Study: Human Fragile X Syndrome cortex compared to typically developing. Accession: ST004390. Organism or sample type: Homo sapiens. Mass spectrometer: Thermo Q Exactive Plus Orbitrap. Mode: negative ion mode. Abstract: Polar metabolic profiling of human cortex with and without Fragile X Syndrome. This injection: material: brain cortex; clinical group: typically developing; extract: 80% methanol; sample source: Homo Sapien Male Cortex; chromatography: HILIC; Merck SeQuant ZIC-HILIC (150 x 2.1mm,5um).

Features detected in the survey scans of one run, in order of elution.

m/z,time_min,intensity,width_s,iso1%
132.056,6.67,1.6e5,39,-
145.051,6.67,1.0e5,10,-
91.029,6.67,5.9e4,13,-
236.060,6.67,5.3e4,15,-
123.055,6.67,5.1e4,46,-
153.998,6.67,4.2e4,14,-
133.015,6.67,3.7e4,14,-
81.044,6.67,3.0e4,30,-
107.035,6.69,2.1e5,7,-
123.044,6.69,1.9e5,88,-
213.000,6.69,1.0e5,19,-
89.020,6.69,8.4e4,6,-
974.881,6.69,6.9e4,20,-
261.088,6.69,6.6e4,26,-
121.051,6.69,4.7e4,9,-
130.040,6.69,4.5e4,7,-
92.024,6.69,4.4e4,13,-
141.066,6.69,4.0e4,22,-
188.981,6.69,3.9e4,17,-
110.975,6.69,3.7e4,42,-
150.066,6.69,3.5e4,10,-
144.110,6.69,3.2e4,19,-
93.008,6.69,3.2e4,9,-
232.082,6.69,3.1e4,20,-
105.045,6.69,3.0e4,7,-
125.035,6.69,3.0e4,26,-
327.012,6.69,3.0e4,13,-
151.032,6.72,2.5e5,22,-
279.099,6.72,1.4e5,29,18
214.021,6.72,5.5e4,20,-
151.060,6.72,4.9e4,6,-
206.163,6.72,4.7e4,133,-
477.218,6.72,4.4e4,24,-
186.114,6.72,4.1e4,24,-
174.977,6.72,4.0e4,9,-
89.050,6.72,3.4e4,27,-
153.991,6.72,3.1e4,26,-
362.114,6.72,3.0e4,15,-
185.056,6.74,9.4e4,20,-
151.006,6.74,6.7e4,9,-
220.102,6.74,5.5e4,30,-
109.022,6.74,4.0e4,14,-
389.158,6.74,3.9e4,23,-
192.023,6.74,3.4e4,23,-
387.081,6.74,3.0e4,16,-
303.060,6.76,5.3e4,19,-
931.998,6.76,4.7e4,17,-
116.066,6.76,3.9e4,10,-
153.032,6.76,3.3e4,17,-
151.019,6.79,1.7e5,10,-
225.099,6.79,8.6e4,26,16
78.958,6.79,6.9e4,19,-
305.029,6.79,6.7e4,16,-
162.957,6.79,6.2e4,111,-
150.966,6.79,6.0e4,17,-
463.203,6.79,4.0e4,22,33
417.182,6.79,3.6e4,22,-
154.035,6.81,4.1e4,16,-
103.998,6.81,3.4e4,45,-
114.051,6.81,3.1e4,9,-
227.103,6.84,3.7e5,27,-
294.993,6.84,8.5e4,19,-
172.046,6.84,4.2e4,12,-
151.038,6.84,4.1e4,13,-
339.094,6.84,4.0e4,7,-
135.944,6.84,3.0e4,9,-
354.082,6.86,8.4e4,14,20
317.100,6.86,6.0e4,14,-
258.921,6.86,5.1e4,72,-
267.096,6.86,4.9e4,26,-
150.055,6.86,4.3e4,33,-
139.006,6.86,4.2e4,46,-
372.971,6.86,4.1e4,22,-
256.113,6.86,3.4e4,24,-
931.497,6.86,3.4e4,9,-
128.034,6.88,3.4e5,14,-
187.108,6.88,2.0e5,16,9
107.035,6.88,1.4e5,6,-
242.041,6.88,7.8e4,25,-
173.957,6.88,7.0e4,48,-
152.001,6.88,6.0e4,12,-
228.107,6.88,5.2e4,24,-
133.991,6.88,4.7e4,60,-
201.124,6.88,4.7e4,26,-
194.905,6.88,4.3e4,36,-
96.008,6.88,3.0e4,56,-
374.077,6.89,5.7e4,14,13
204.087,6.91,3.6e5,14,-
215.032,6.91,6.5e4,14,-
336.899,6.91,5.5e4,21,-
174.954,6.91,5.0e4,34,-
120.056,6.91,4.3e4,7,-
289.033,6.91,3.6e4,16,-
157.050,6.91,3.5e4,10,-
242.103,6.91,3.2e4,47,-
883.874,6.91,3.2e4,6,-
317.112,6.91,3.0e4,14,-
255.110,6.91,2.5e5,22,-
285.073,6.91,9.3e4,14,16
485.141,6.91,3.0e4,13,-
114.059,6.93,4.5e4,6,-
300.040,6.93,4.1e4,36,-
88.996,6.93,3.8e4,23,-
155.946,6.93,3.7e4,37,-
300.026,6.93,3.1e4,17,-
406.902,6.94,5.3e4,17,-
427.086,6.94,3.0e4,20,-
131.045,6.95,2.3e5,10,-
405.105,6.95,1.9e5,16,18
150.022,6.95,1.6e5,19,-
168.077,6.95,1.0e5,13,-
276.055,6.95,9.1e4,13,-
176.075,6.95,8.8e4,22,-
182.070,6.95,8.5e4,19,-
186.076,6.95,8.1e4,14,-
237.088,6.95,4.6e4,18,-
446.098,6.95,4.1e4,16,21
217.083,6.95,4.1e4,17,-
208.934,6.95,3.9e4,29,-
323.988,6.95,3.8e4,16,-
421.079,6.96,7.4e4,16,21
413.999,6.96,4.1e4,13,21
594.211,6.96,3.6e4,13,28
154.946,6.98,3.2e5,59,-
216.033,6.98,2.5e5,16,-
391.155,6.98,2.3e5,16,-
211.083,6.98,2.3e5,19,-
232.924,6.98,1.7e5,17,-
218.022,6.98,9.9e4,22,-
586.180,6.98,9.1e4,10,31
144.066,6.98,8.4e4,16,-
154.061,6.98,7.4e4,27,-
400.100,6.98,6.9e4,14,-
106.021,6.98,6.1e4,19,-
291.121,6.98,5.6e4,15,-
220.046,6.98,5.5e4,18,-
349.038,6.98,5.2e4,20,-
285.974,6.98,4.2e4,12,-
276.120,6.98,4.0e4,18,-
213.143,6.98,3.8e4,69,-
217.119,6.98,3.6e4,9,-
124.039,6.98,3.4e4,26,-
353.079,6.98,3.1e4,14,-
134.060,6.98,3.0e4,13,-
251.115,6.98,6.5e4,13,-
101.023,7.00,3.3e5,13,-
163.039,7.00,3.2e5,17,11
208.992,7.00,2.7e5,14,-
84.044,7.00,1.9e5,17,-
286.971,7.00,1.4e5,14,-
89.021,7.00,7.4e4,9,-
107.049,7.00,7.0e4,37,-
564.184,7.00,6.5e4,13,46
237.024,7.00,4.6e4,16,-
215.092,7.00,4.4e4,40,-
432.009,7.00,4.0e4,14,-
414.072,7.00,3.9e4,20,-
118.050,7.00,3.7e4,34,-
126.055,7.00,3.5e4,45,-
333.140,7.00,3.4e4,14,-
146.064,7.00,3.2e4,6,-
219.013,7.00,3.2e4,11,-
373.173,7.00,3.0e4,26,-
303.131,7.01,3.2e4,20,-
399.097,7.03,3.2e5,14,-
264.077,7.03,2.9e5,10,11
170.996,7.03,2.4e5,75,-
119.049,7.03,1.5e5,17,-
228.099,7.03,1.4e5,16,-
544.229,7.03,1.3e5,13,-
255.035,7.03,1.3e5,16,-
396.010,7.03,1.1e5,14,-
134.046,7.03,1.0e5,37,-
332.016,7.03,9.1e4,13,-
119.034,7.03,7.3e4,22,-
219.031,7.03,6.8e4,14,-
425.101,7.03,6.2e4,12,-
198.954,7.03,6.1e4,102,-
207.996,7.03,5.7e4,14,-
470.201,7.03,5.1e4,18,20
304.981,7.03,4.9e4,17,-
254.039,7.03,4.0e4,17,-
299.136,7.03,3.6e4,17,-
316.151,7.03,3.4e4,22,-
392.158,7.03,3.3e4,17,-
113.060,7.03,3.1e4,16,-
230.030,7.03,3.0e4,13,-
309.100,7.03,6.3e4,13,-
332.147,7.03,5.8e4,20,-
500.212,7.03,3.5e4,17,21
333.012,7.05,3.1e5,16,14
332.135,7.05,1.9e5,13,-
87.007,7.05,1.7e5,82,-
310.119,7.05,1.5e5,13,-
282.121,7.05,1.3e5,20,-
177.040,7.05,1.2e5,27,-
302.136,7.05,7.7e4,22,11
410.990,7.05,5.2e4,14,-
378.128,7.05,4.3e4,15,22
135.944,7.05,3.3e4,6,-
359.158,7.06,3.6e4,22,-
128.034,7.07,3.3e5,11,-
202.083,7.07,2.4e5,29,-
107.035,7.07,1.2e5,4,-
132.056,7.07,7.5e4,6,-
258.110,7.07,7.1e4,15,-
193.017,7.07,6.1e4,19,-
351.074,7.07,5.1e4,17,-
162.022,7.07,3.7e4,16,-
356.158,7.07,3.3e4,21,-
545.232,7.08,3.7e4,13,-
586.174,7.08,3.7e4,6,-
222.098,7.10,2.7e5,23,-
177.057,7.10,4.1e4,14,-
187.037,7.10,3.4e4,13,-
443.135,7.10,8.2e4,17,24
258.056,7.10,5.3e4,27,-
502.278,7.10,3.7e4,13,-
199.108,7.12,9.1e4,19,-
146.081,7.12,8.2e4,26,-
326.063,7.12,4.7e4,10,-
245.125,7.12,4.6e4,19,-
173.042,7.12,3.7e4,10,-
285.121,7.12,3.2e4,22,-
249.079,7.12,3.2e4,13,-
96.976,7.15,1.1e5,96,-
190.071,7.15,6.6e4,16,-
304.080,7.15,6.1e4,15,21
363.154,7.15,5.3e4,14,37
247.093,7.15,3.0e4,10,-
242.115,7.17,1.6e5,23,-
256.059,7.17,1.3e5,28,4
396.162,7.17,7.0e4,17,20
159.040,7.17,4.7e4,17,-
128.009,7.17,4.1e4,16,-
132.066,7.17,3.4e4,27,-
173.117,7.17,3.0e4,11,-
292.085,7.17,3.1e4,16,-
294.088,7.19,1.2e5,13,-
283.078,7.19,7.3e4,34,-
120.065,7.19,5.2e4,20,-
206.030,7.19,4.0e4,32,-
426.173,7.19,3.7e4,13,-
367.126,7.19,3.7e4,26,-
172.080,7.19,3.5e4,13,-
200.056,7.19,3.3e4,14,-
339.110,7.22,1.2e5,13,14
145.051,7.22,8.9e4,6,-
77.968,7.22,7.4e4,181,-
262.130,7.22,6.5e4,10,-
242.097,7.22,5.2e4,16,-
277.104,7.22,4.4e4,18,-
201.076,7.22,4.4e4,84,-
157.050,7.22,4.3e4,26,-
130.050,7.22,4.1e4,42,-
96.984,7.22,4.1e4,49,-
133.050,7.22,3.9e4,13,-
150.055,7.22,3.6e4,20,-
199.097,7.22,3.3e4,35,-
392.168,7.22,3.3e4,14,21
201.113,7.22,3.0e4,6,-
132.029,7.24,2.3e5,16,-
73.028,7.24,1.5e5,27,-
175.060,7.24,1.0e5,19,-
160.097,7.24,6.5e4,16,-
114.018,7.24,6.3e4,20,-
338.115,7.24,3.4e4,11,-
206.103,7.24,3.0e4,9,-
164.038,7.27,1.6e5,14,-
225.038,7.27,5.9e4,9,-
199.054,7.27,3.7e4,19,-
356.120,7.29,1.5e5,10,11
244.167,7.29,8.6e4,23,-
141.016,7.29,6.4e4,14,-
78.966,7.29,5.7e4,113,-
327.057,7.29,5.2e4,16,26
167.012,7.29,5.2e4,13,-
275.136,7.29,3.3e4,23,-
128.034,7.31,2.5e5,9,-
131.090,7.31,1.9e5,11,-
201.087,7.31,1.6e5,29,-
159.102,7.31,5.2e4,55,-
272.173,7.31,4.5e4,19,-
100.984,7.31,4.4e4,88,-
205.028,7.31,3.4e4,16,-
186.114,7.31,3.2e4,49,-
113.060,7.31,3.1e4,27,-
121.028,7.34,2.9e5,17,-
75.007,7.34,2.8e5,20,-
277.032,7.34,1.2e5,16,10
185.154,7.34,6.0e4,161,-
149.060,7.34,3.1e4,27,-
664.118,7.36,3.6e5,24,-
117.018,7.36,1.6e5,32,-
279.053,7.36,8.5e4,12,-
287.052,7.36,6.6e4,17,-
194.939,7.36,3.7e4,28,-
137.060,7.36,3.7e4,46,-
373.111,7.36,3.5e4,13,-
303.058,7.39,3.1e5,12,-
572.081,7.39,1.8e5,22,-
167.012,7.39,1.1e5,10,-
324.083,7.39,1.0e5,14,29
238.007,7.39,9.6e4,16,-
696.145,7.39,7.5e4,27,-
135.033,7.39,5.9e4,16,-
333.996,7.39,3.7e4,13,-
315.985,7.39,4.3e4,14,-
239.003,7.41,3.6e5,17,-
131.090,7.41,1.8e5,94,-
665.122,7.41,8.8e4,23,25
103.058,7.41,3.7e4,32,-
334.992,7.41,1.1e5,16,16
143.107,7.43,2.4e5,53,10
322.083,7.43,2.1e5,14,-
360.011,7.43,4.2e4,19,-
331.556,7.43,3.8e4,22,-
573.084,7.43,3.7e4,20,26
242.052,7.43,3.5e4,12,-
166.065,7.43,3.4e4,71,-
325.040,7.43,3.4e4,14,13
316.981,7.44,1.4e5,16,15
245.060,7.44,6.5e4,22,-
361.007,7.46,1.3e5,20,-
140.071,7.46,1.3e5,19,-
74.992,7.46,1.1e5,59,-
378.097,7.46,1.1e5,23,-
346.056,7.46,6.0e4,19,-
137.986,7.46,4.4e4,19,-
315.094,7.46,4.2e4,13,-
120.056,7.46,3.7e4,10,-
194.905,7.46,3.4e4,20,-
167.013,7.48,1.4e5,15,-
133.013,7.48,1.4e5,12,-
116.927,7.48,4.8e4,25,-
245.033,7.48,3.1e4,13,-
166.998,7.48,3.1e4,9,-
253.093,7.48,3.0e4,27,-
267.025,7.49,8.0e4,13,-
366.109,7.49,7.6e4,14,-
124.014,7.51,1.1e5,20,-
263.071,7.51,6.6e4,23,-
218.049,7.51,5.6e4,16,-
359.048,7.51,5.2e4,16,-
245.030,7.51,4.4e4,12,-
220.178,7.51,4.1e4,6,-
277.086,7.51,3.7e4,23,-
246.993,7.51,3.7e4,16,-
245.057,7.51,3.3e4,18,-
357.032,7.51,3.3e5,13,11
367.105,7.51,2.9e5,14,14
247.047,7.51,9.8e4,14,6
168.017,7.53,3.3e5,20,-
152.995,7.53,1.5e5,14,-
283.030,7.53,8.7e4,23,-
158.045,7.53,7.8e4,14,-
379.030,7.53,3.5e4,9,-
245.053,7.53,3.0e4,9,-
435.054,7.54,8.1e4,10,14
379.013,7.54,3.2e4,13,-
211.001,7.55,2.2e5,16,-
87.007,7.55,1.6e5,6,-
337.055,7.55,8.8e4,14,-
207.000,7.55,6.0e4,16,-
135.044,7.55,4.9e4,20,-
253.058,7.55,4.8e4,16,-
156.066,7.55,3.1e4,16,-
420.083,7.58,1.6e5,13,-
265.148,7.58,9.0e4,26,-
166.012,7.58,8.5e4,19,-
71.012,7.60,1.2e5,59,-
110.975,7.60,5.7e4,22,-
189.076,7.60,5.4e4,20,-
174.076,7.60,3.4e4,15,-
300.076,7.60,3.1e4,12,-
320.092,7.61,6.6e4,19,14
333.069,7.61,3.6e4,13,-
325.095,7.63,3.6e5,15,13
232.094,7.63,2.3e5,36,11
133.013,7.63,1.9e5,12,-
368.125,7.63,1.4e5,12,-
167.014,7.63,1.1e5,9,-
353.090,7.63,1.0e5,16,-
84.044,7.63,1.0e5,17,-
296.952,7.63,6.8e4,12,-
103.002,7.63,6.4e4,20,-
302.092,7.63,5.8e4,8,-
167.031,7.63,5.2e4,10,-
162.022,7.63,5.2e4,15,-
181.061,7.63,3.4e4,10,-
163.024,7.63,3.2e4,13,-
462.129,7.63,9.3e4,9,18
371.082,7.63,3.9e4,10,-
107.035,7.65,3.0e5,4,-
120.011,7.65,2.0e5,16,-
109.040,7.65,1.9e5,9,-
145.051,7.65,1.6e5,4,-
132.056,7.65,1.4e5,6,-
324.099,7.65,1.1e5,12,-
91.029,7.65,9.3e4,4,-
